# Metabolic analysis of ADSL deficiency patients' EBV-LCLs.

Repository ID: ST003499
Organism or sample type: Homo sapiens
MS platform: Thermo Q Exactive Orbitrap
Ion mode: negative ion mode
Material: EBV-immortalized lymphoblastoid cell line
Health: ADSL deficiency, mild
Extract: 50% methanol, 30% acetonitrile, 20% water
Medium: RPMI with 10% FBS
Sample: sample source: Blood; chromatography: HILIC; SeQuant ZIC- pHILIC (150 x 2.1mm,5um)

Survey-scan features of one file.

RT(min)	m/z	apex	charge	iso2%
7.03	240.882	5.9e4	-	-
7.03	140.934	5.7e4	-	-
7.03	94.977	4.5e4	-	-
7.05	213.784	1.6e5	-	-
7.05	246.898	1.2e5	-	-
7.05	211.786	8.0e4	-	-
7.05	286.891	8.0e4	-	-
7.07	181.087	5.6e4	-	-
7.07	346.995	5.0e4	-	-
7.09	136.040	4.4e4	-	-
7.11	141.092	1.4e5	-	-
7.11	283.069	4.5e4	-	-
7.13	193.087	4.4e4	-	-
7.16	85.030	4.5e5	-	-
7.16	76.970	3.0e5	-	-
7.16	141.067	2.5e5	-	-
7.18	243.062	8.3e4	-	-
7.20	113.025	2.8e5	-	-
7.20	80.917	2.1e5	-	-
7.20	110.000	1.1e5	-	-
7.22	260.980	5.4e5	1	-
7.22	187.109	7.7e4	-	-
7.24	223.798	1.9e5	-	-
7.24	126.905	1.5e5	-	-
7.24	153.017	4.9e4	-	-
7.24	181.029	4.4e4	-	-
7.26	125.900	5.1e5	-	-
7.26	71.014	1.8e5	-	-
7.26	225.796	1.1e5	-	-
7.26	346.872	5.2e4	-	-
7.28	202.049	2.8e5	-	-
7.28	119.035	1.4e5	-	-
7.28	126.056	6.7e4	-	-
7.28	413.978	6.0e4	-	-
7.30	80.917	2.2e5	-	-
7.30	360.131	1.8e5	-	-
7.30	222.792	5.5e4	-	-
7.30	219.161	5.2e4	-	-
7.30	83.014	4.5e4	-	-
7.32	349.162	1.0e5	-	-
7.32	315.094	6.3e4	-	-
7.32	163.040	5.1e4	-	-
7.32	354.032	4.8e4	-	-
7.34	242.042	1.3e5	-	-
7.34	308.013	1.1e5	-	-
7.34	130.095	7.1e4	-	-
7.34	269.249	5.0e4	-	-
7.37	221.801	1.2e5	-	-
7.37	348.006	8.2e4	-	-
7.37	348.870	5.0e4	-	-
7.39	76.970	3.5e5	-	-
7.39	127.897	2.3e5	-	-
7.39	212.835	1.9e5	-	-
7.39	417.189	7.8e4	-	-
7.39	213.113	4.1e4	-	-
7.41	115.040	5.4e5	-	-
7.41	139.976	6.0e4	-	-
7.41	283.155	5.9e4	-	-
7.41	219.142	4.6e4	-	-
7.43	130.931	1.2e5	-	-
7.43	219.209	6.1e4	-	-
7.43	209.082	5.2e4	-	-
7.43	200.174	4.4e4	-	-
7.45	132.929	6.4e4	-	-
7.45	148.040	5.0e4	-	-
7.45	330.172	4.4e4	-	-
7.47	73.030	5.1e5	-	-
7.47	98.025	4.6e5	-	-
7.47	211.002	2.3e5	-	-
7.47	135.971	6.4e4	-	-
7.47	203.093	6.2e4	-	-
7.47	371.066	5.5e4	-	-
7.47	240.088	4.7e4	-	-
7.49	76.970	3.3e5	-	-
7.49	214.833	2.2e5	-	-
7.49	216.831	9.6e4	-	-
7.51	219.167	1.0e5	-	-
7.51	227.079	9.3e4	-	-
7.51	206.103	4.3e4	-	-
7.53	227.129	6.5e4	-	-
7.53	94.993	5.5e4	-	-
7.53	219.190	5.3e4	-	-
7.53	246.981	5.1e4	-	-
7.53	94.971	4.2e4	-	-
7.56	121.041	6.4e4	-	-
7.56	219.145	5.1e4	-	-
7.56	160.949	4.6e4	-	-
7.56	224.999	4.2e4	-	-
7.58	114.936	1.0e5	-	-
7.58	204.088	4.5e4	-	-
7.60	222.098	3.3e5	-	-
7.60	118.005	6.2e4	-	-
7.60	165.005	6.1e4	-	-
7.60	193.051	4.4e4	-	-
7.60	262.908	4.1e4	-	-
7.62	149.046	1.0e5	-	-
7.62	277.087	6.4e4	-	-
7.64	157.037	4.6e5	-	-
7.64	131.035	2.0e5	-	-
7.64	168.024	6.7e4	-	-
7.64	172.024	4.7e4	-	-
7.64	312.954	4.5e4	-	-
7.66	101.024	4.2e5	-	-
7.66	141.018	6.0e4	-	-
7.66	166.013	5.3e4	-	-
7.66	244.171	4.6e4	-	-
7.66	179.019	4.4e4	-	-
7.66	297.244	4.2e4	-	-
7.66	89.043	4.1e4	-	-
7.68	114.936	9.2e4	-	-
7.68	97.004	4.8e4	-	-
7.70	76.970	3.4e5	-	-
7.70	254.882	1.6e5	-	-
7.72	144.030	5.2e4	-	-
7.77	211.061	4.2e4	-	-
7.79	144.975	4.3e5	-	-
7.79	204.913	7.1e4	-	-
7.79	411.090	4.6e4	-	-
7.81	173.118	5.5e4	-	-
7.81	167.035	4.9e4	-	-
7.83	125.900	3.5e5	-	-
7.83	253.093	8.1e4	-	-
7.83	444.200	5.8e4	-	-
7.83	230.986	5.4e4	-	-
7.83	163.113	4.2e4	-	-
7.83	210.081	4.2e4	-	-
7.85	202.072	4.9e4	-	-
7.85	153.056	4.4e4	-	-
7.87	140.978	1.2e5	-	-
7.87	194.940	6.7e4	-	-
7.87	204.088	4.8e4	-	-
7.87	241.145	4.2e4	-	-
7.89	166.044	1.1e5	-	-
7.89	199.098	9.1e4	-	-
7.89	315.058	6.1e4	-	-
7.91	219.208	5.7e4	-	-
7.93	234.922	7.4e4	-	-
7.98	381.204	7.6e4	-	-
7.98	248.021	5.0e4	-	-
7.98	141.019	4.6e4	-	-
7.98	332.860	4.5e4	-	-
8.00	204.031	7.9e4	-	-
8.02	267.124	4.4e4	-	-
8.04	219.046	1.7e5	-	-
8.04	103.060	5.1e4	-	-
8.04	183.139	4.8e4	-	-
8.06	166.035	7.4e4	-	-
8.06	332.004	6.2e4	-	-
8.06	338.005	5.3e4	-	-
8.06	309.996	5.0e4	-	-
8.06	237.092	4.3e4	-	-
8.08	125.900	4.4e5	-	-
8.08	298.047	4.8e4	-	-
8.08	245.103	4.3e4	-	-
8.08	313.130	4.2e4	-	-
8.10	174.955	2.4e5	-	-
8.10	122.968	1.8e5	-	-
8.10	346.118	1.2e5	-	-
8.10	95.976	1.2e5	-	-
8.10	219.141	5.6e4	-	-
8.10	281.140	5.3e4	-	-
8.10	116.900	4.5e4	-	-
8.12	142.051	2.0e5	-	-
8.15	76.970	3.6e5	-	-
8.15	94.993	6.9e4	-	-
8.17	134.973	7.6e4	-	-
8.17	92.026	6.2e4	-	-
8.19	351.178	9.1e4	-	-
8.19	337.907	5.4e4	-	-
8.19	168.067	4.2e4	-	-
8.21	76.970	3.2e5	-	-
8.21	267.025	8.8e4	-	-
8.23	262.996	3.8e5	-	-
8.23	260.998	3.7e5	-	-
8.23	244.119	5.2e4	-	-
8.25	179.056	3.1e5	-	-
8.25	419.205	8.3e4	-	-
8.25	140.986	6.6e4	-	-
8.25	219.193	4.4e4	-	-
8.25	241.108	4.2e4	-	-
8.27	244.068	3.5e5	-	-
8.27	281.003	5.0e4	-	-
8.27	112.052	4.7e4	-	-
8.27	160.949	4.5e4	-	-
8.31	784.152	7.6e4	-	-
8.31	272.922	6.7e4	-	-
8.31	256.086	4.8e4	-	-
8.34	173.093	4.3e5	1	-
8.34	181.063	4.2e4	-	-
8.38	76.970	3.5e5	-	-
8.38	250.037	1.2e5	-	-
8.38	290.988	8.2e4	-	-
8.40	167.058	2.3e5	-	-
8.40	173.082	1.3e5	-	-
8.42	221.150	8.4e4	-	-
8.42	170.046	5.1e4	-	-
8.44	116.935	6.3e4	-	-
8.44	240.088	4.1e4	-	-
8.46	182.810	4.4e4	-	-
8.48	312.915	1.1e5	-	-
